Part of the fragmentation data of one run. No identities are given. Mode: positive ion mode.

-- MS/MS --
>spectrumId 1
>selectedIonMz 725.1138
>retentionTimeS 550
idx	mz	Relative (%)
1	95.082	5
2	133.082	6
3	134.087	2
4	177.111	2
5	227.200	3
6	284.810	4
7	307.255	12
8	308.259	4
9	337.113	2
10	413.260	8
11	414.266	4
12	497.344	7
13	541.368	7
14	542.367	3
15	585.386	4
16	586.387	2
17	666.071	3
18	666.407	3
19	681.089	2
20	681.429	3
21	681.755	2
22	685.426	4
23	710.108	3
24	710.434	3
25	725.111	100

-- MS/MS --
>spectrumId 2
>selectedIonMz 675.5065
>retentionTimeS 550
idx	mz	Relative (%)
1	81.067	12
2	89.058	10
3	109.099	6
4	123.116	8
5	133.082	24
6	161.130	6
7	177.109	18
8	221.127	8
9	239.145	8
10	245.221	12
11	301.139	6
12	307.256	55
13	308.264	11
14	377.261	9
15	393.296	5
16	413.260	13
17	414.259	7
18	541.362	6
19	581.325	6
20	675.501	100

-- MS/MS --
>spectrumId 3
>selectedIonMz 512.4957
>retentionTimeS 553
idx	mz	Relative (%)
1	102.089	4
2	228.226	6
3	255.224	2
4	256.258	100
5	257.261	20
6	274.268	9
7	275.275	3
8	283.258	78
9	284.262	19
10	311.286	5
11	512.495	79

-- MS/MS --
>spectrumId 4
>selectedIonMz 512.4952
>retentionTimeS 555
idx	mz	Relative (%)
1	88.074	5
2	102.088	3
3	228.232	7
4	256.258	100
5	257.263	12
6	274.268	8
7	283.257	85
8	284.262	17
9	311.287	6
10	512.495	88

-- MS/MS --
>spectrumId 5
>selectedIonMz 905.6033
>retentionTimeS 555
idx	mz	Relative (%)
1	133.083	2
2	177.108	2
3	199.162	2
4	284.808	2
5	307.256	10
6	309.267	2
7	733.543	2
8	756.408	1
9	818.522	2
10	834.045	2
11	877.547	5
12	878.052	5
13	878.565	3
14	879.063	2
15	901.571	3
16	905.603	100

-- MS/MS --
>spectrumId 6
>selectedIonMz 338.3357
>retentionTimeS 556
idx	mz	Relative (%)
1	69.069	35
2	79.053	17
3	81.068	37
4	83.083	86
5	86.058	19
6	93.067	46
7	95.083	60
8	97.062	56
9	97.098	96
10	100.073	54
11	107.082	51
12	109.098	49
13	111.077	56
14	111.114	45
15	114.088	57
16	121.098	75
17	123.113	20
18	125.092	41
19	128.103	33
20	135.113	100
21	137.130	15
22	139.108	41
23	142.119	32
24	149.129	65
25	153.123	21
26	156.135	19
27	163.144	43
28	167.138	14
29	177.159	22
30	184.165	15
31	198.181	14
32	296.325	26
33	303.298	39
34	321.309	46
35	322.312	15
36	338.336	78

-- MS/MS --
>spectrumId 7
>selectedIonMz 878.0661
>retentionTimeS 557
idx	mz	Relative (%)
1	89.056	3
2	133.082	11
3	177.108	7
4	239.145	2
5	245.219	2
6	263.233	2
7	265.166	2
8	284.808	3
9	307.257	34
10	308.260	12
11	728.431	3
12	728.929	7
13	742.472	3
14	876.206	3
15	878.060	100

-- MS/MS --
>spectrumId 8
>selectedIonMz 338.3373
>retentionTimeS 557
idx	mz	Relative (%)
1	69.069	45
2	71.084	14
3	79.053	15
4	81.068	40
5	83.048	11
6	83.083	100
7	85.100	23
8	86.058	21
9	93.068	50
10	95.083	65
11	97.063	47
12	97.099	99
13	100.073	64
14	107.083	55
15	109.099	45
16	111.078	56
17	111.114	36
18	114.089	46
19	121.099	65
20	123.114	19
21	125.093	40
22	128.104	37
23	135.114	90
24	139.108	28
25	142.119	16
26	149.129	63
27	153.124	25
28	156.135	18
29	163.145	27
30	170.150	12
31	177.159	20
32	191.176	14
33	296.326	20
34	303.299	32
35	321.310	30
36	338.337	57

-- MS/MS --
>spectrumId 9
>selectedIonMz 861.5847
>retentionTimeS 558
idx	mz	Relative (%)
1	133.084	8
2	190.899	6
3	227.198	4
4	284.813	6
5	307.255	10
6	308.264	5
7	748.459	4
8	775.012	4
9	810.517	6
10	811.523	4
11	833.540	10
12	834.042	5
13	861.586	100

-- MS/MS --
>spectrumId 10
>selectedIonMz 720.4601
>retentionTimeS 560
idx	mz	Relative (%)
1	89.057	6
2	184.885	7
3	227.199	20
4	284.811	6
5	307.260	34
6	308.265	9
7	446.707	7
8	718.461	5
9	718.780	55
10	720.456	100

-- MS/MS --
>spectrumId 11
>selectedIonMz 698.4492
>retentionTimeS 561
idx	mz	Relative (%)
1	133.083	4
2	190.899	3
3	227.197	24
4	284.812	6
5	307.259	25
6	309.278	6
7	342.770	3
8	698.450	100

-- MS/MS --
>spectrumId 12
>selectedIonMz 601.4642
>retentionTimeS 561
idx	mz	Relative (%)
1	284.813	6
2	307.262	3
3	598.046	3
4	598.404	15
5	598.906	18
6	599.408	10
7	599.902	3
8	601.465	100

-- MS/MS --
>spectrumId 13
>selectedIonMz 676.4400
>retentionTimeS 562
idx	mz	Relative (%)
1	133.085	2
2	227.199	13
3	228.205	3
4	307.263	2
5	333.188	1
6	342.771	1
7	377.223	1
8	656.735	1
9	657.096	1
10	674.762	5
11	676.440	100

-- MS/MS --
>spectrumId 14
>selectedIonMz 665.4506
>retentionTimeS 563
idx	mz	Relative (%)
1	133.084	6
2	184.891	5
3	227.200	100
4	228.204	21
5	229.204	6
6	284.814	8
7	306.209	4
8	307.264	13
9	308.267	5
10	309.279	4
11	311.292	5
12	439.208	7
13	440.210	4
14	495.272	26
15	496.271	7
16	551.326	15
17	552.331	5
18	607.392	5
19	608.398	4
20	663.438	24

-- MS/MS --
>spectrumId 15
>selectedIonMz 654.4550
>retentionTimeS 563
idx	mz	Relative (%)
1	133.099	4
2	227.200	100
3	228.205	11
4	307.263	11

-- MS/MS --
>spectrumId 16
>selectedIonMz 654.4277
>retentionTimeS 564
idx	mz	Relative (%)
1	89.060	1
2	227.201	12
3	228.203	1
4	284.813	1
5	333.187	1
6	654.428	100

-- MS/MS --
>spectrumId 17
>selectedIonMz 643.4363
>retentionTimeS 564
idx	mz	Relative (%)
1	183.172	2
2	184.886	2
3	227.201	100
4	228.204	19
5	307.267	2
6	541.369	2
7	641.410	20
8	641.743	18
9	643.438	2

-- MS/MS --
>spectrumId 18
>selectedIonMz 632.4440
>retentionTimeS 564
idx	mz	Relative (%)
1	95.085	2
2	133.085	3
3	227.200	100
4	228.204	15
5	229.203	3
6	307.261	2

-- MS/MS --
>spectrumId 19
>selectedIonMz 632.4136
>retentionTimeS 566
idx	mz	Relative (%)
1	227.201	11
2	228.204	2
3	632.413	100

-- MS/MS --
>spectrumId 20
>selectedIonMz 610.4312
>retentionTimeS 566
idx	mz	Relative (%)
1	89.060	3
2	133.085	2
3	227.200	100
4	228.203	17
5	229.208	3
6	307.263	2

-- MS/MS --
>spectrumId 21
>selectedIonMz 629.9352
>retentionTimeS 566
idx	mz	Relative (%)
1	133.086	4
2	227.200	100
3	228.202	13
4	229.208	3
5	233.154	7
6	284.820	4
7	355.071	3
8	532.824	3
9	612.055	7
10	612.382	4
11	613.343	4
12	626.743	15
13	626.921	3
14	627.068	20
15	627.401	14
16	627.738	7

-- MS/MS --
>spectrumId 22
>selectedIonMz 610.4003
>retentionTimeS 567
idx	mz	Relative (%)
1	227.200	9
2	228.204	2
3	610.400	100

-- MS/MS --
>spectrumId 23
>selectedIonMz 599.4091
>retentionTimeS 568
idx	mz	Relative (%)
1	227.200	100
2	228.203	17
3	597.382	9
4	597.716	9

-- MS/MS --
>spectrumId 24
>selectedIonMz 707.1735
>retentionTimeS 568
idx	mz	Relative (%)
1	133.082	3
2	177.113	2
3	207.030	2
4	223.060	2
5	225.061	3
6	227.201	5
7	263.231	3
8	282.051	3
9	283.048	2
10	284.812	2
11	285.011	3
12	307.264	7
13	308.268	2
14	339.325	19
15	340.332	4
16	355.071	3
17	356.070	4
18	357.066	5
19	374.093	3
20	430.094	3
21	431.089	2
22	610.397	13
23	610.898	5
24	611.409	3
25	676.441	2
26	676.937	2
27	704.118	3
28	704.448	4
29	704.781	3
30	707.173	100

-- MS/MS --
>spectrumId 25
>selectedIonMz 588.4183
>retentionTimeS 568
idx	mz	Relative (%)
1	227.200	100
2	228.204	15

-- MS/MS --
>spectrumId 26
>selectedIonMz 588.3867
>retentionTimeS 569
idx	mz	Relative (%)
1	227.200	9
2	228.203	2
3	588.386	100

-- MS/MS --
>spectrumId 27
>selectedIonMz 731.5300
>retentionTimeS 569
idx	mz	Relative (%)
1	133.084	3
2	227.200	3
3	284.814	1
4	307.263	9
5	308.270	2
6	340.325	1
7	588.385	7
8	588.890	5
9	610.902	2
10	729.464	3
11	729.969	1
12	731.533	100

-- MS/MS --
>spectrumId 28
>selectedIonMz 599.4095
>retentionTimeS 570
idx	mz	Relative (%)
1	227.200	100
2	228.203	9
3	284.812	5
4	307.260	9
5	311.296	7
6	582.708	6
7	596.368	9
8	596.601	7
9	597.386	9
10	597.601	5
11	597.719	10

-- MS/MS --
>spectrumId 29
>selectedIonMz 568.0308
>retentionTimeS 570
idx	mz	Relative (%)
1	89.058	2
2	133.084	2
3	227.200	100
4	228.203	16
5	497.350	2
6	541.370	3
7	566.373	51
8	568.031	12

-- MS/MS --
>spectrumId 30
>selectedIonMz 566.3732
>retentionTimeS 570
idx	mz	Relative (%)
1	227.200	19
2	228.202	3
3	566.372	100

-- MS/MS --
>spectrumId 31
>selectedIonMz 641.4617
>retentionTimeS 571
idx	mz	Relative (%)
1	90.978	1
2	177.114	1
3	227.201	5
4	228.202	1
5	283.262	2
6	284.816	1
7	307.264	1
8	311.291	1
9	339.321	1
10	470.309	1
11	566.371	3
12	638.436	1
13	641.462	100

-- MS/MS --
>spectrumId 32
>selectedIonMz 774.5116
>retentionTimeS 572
idx	mz	Relative (%)
1	89.059	2
2	109.099	1
3	133.085	4
4	177.112	1
5	195.124	1
6	227.201	1
7	239.147	1
8	245.222	1
9	263.231	1
10	283.178	1
11	307.263	12
12	308.264	2
13	309.278	1
14	409.283	1
15	453.324	1
16	497.349	1
17	498.349	1
18	541.379	2
19	542.383	1
20	566.373	3
21	566.885	1
22	585.397	1
23	587.400	1
24	600.333	1
25	625.385	3
26	625.894	2
27	626.379	1
28	629.428	1
29	673.452	1
30	688.463	1
31	701.397	1
32	729.477	1
33	745.435	1
34	774.512	100

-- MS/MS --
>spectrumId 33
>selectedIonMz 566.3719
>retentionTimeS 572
idx	mz	Relative (%)
1	227.200	5
2	228.204	1
3	566.372	100

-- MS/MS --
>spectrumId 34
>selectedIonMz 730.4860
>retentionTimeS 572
idx	mz	Relative (%)
1	109.099	1
2	133.084	2
3	162.904	1
4	188.103	1
5	227.197	1
6	245.221	1
7	284.817	1
8	307.262	9
9	308.265	2
10	309.286	1
11	566.375	1
12	566.866	1
13	581.361	22
14	581.861	13
15	582.363	6
16	582.867	1
17	686.454	1
18	728.468	1
19	730.485	100

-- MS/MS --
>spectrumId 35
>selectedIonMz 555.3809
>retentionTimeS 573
idx	mz	Relative (%)
1	227.199	100
2	228.203	16
3	229.203	2
4	284.813	3
5	377.212	2
6	552.633	2
7	553.360	2
8	553.691	2

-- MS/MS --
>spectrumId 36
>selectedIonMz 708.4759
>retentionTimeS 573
idx	mz	Relative (%)
1	89.057	1
2	109.099	1
3	133.086	1
4	177.109	1
5	245.224	1
6	263.233	1
7	307.262	8
8	308.270	1
9	559.346	19
10	559.848	10
11	560.349	3
12	560.853	1
13	708.471	100

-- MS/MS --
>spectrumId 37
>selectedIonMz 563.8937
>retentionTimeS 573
idx	mz	Relative (%)
1	80.946	7
2	227.200	100
3	228.204	13
4	281.292	7
5	282.276	20
6	310.309	8
7	311.296	7
8	312.325	8
9	561.337	7

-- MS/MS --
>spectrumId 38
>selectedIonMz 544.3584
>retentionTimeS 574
idx	mz	Relative (%)
1	227.199	4
2	228.202	1
3	544.358	100

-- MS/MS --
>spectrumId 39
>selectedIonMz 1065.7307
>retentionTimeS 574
idx	mz	Relative (%)
1	227.200	2
2	228.203	1
3	1065.731	100

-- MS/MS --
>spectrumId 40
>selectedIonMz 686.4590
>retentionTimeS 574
idx	mz	Relative (%)
1	89.057	1
2	95.085	1
3	121.098	1
4	133.084	1
5	177.114	1
6	190.895	1
7	245.228	1
8	263.235	1
9	307.262	6
10	308.268	2
11	321.240	1
12	355.064	1
13	537.333	21
14	537.833	14
15	538.338	4
16	538.833	1
17	544.367	1
18	686.458	100

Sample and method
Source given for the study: Marine Sediment
MS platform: impact
Study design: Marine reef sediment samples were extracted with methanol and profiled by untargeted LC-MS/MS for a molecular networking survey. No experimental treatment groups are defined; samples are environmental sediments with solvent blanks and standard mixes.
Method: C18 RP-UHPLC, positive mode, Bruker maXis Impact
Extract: 50% methanol
Material: marine reef sediment
Dataset: SEED Sediment Samples Dec 2018
Accession: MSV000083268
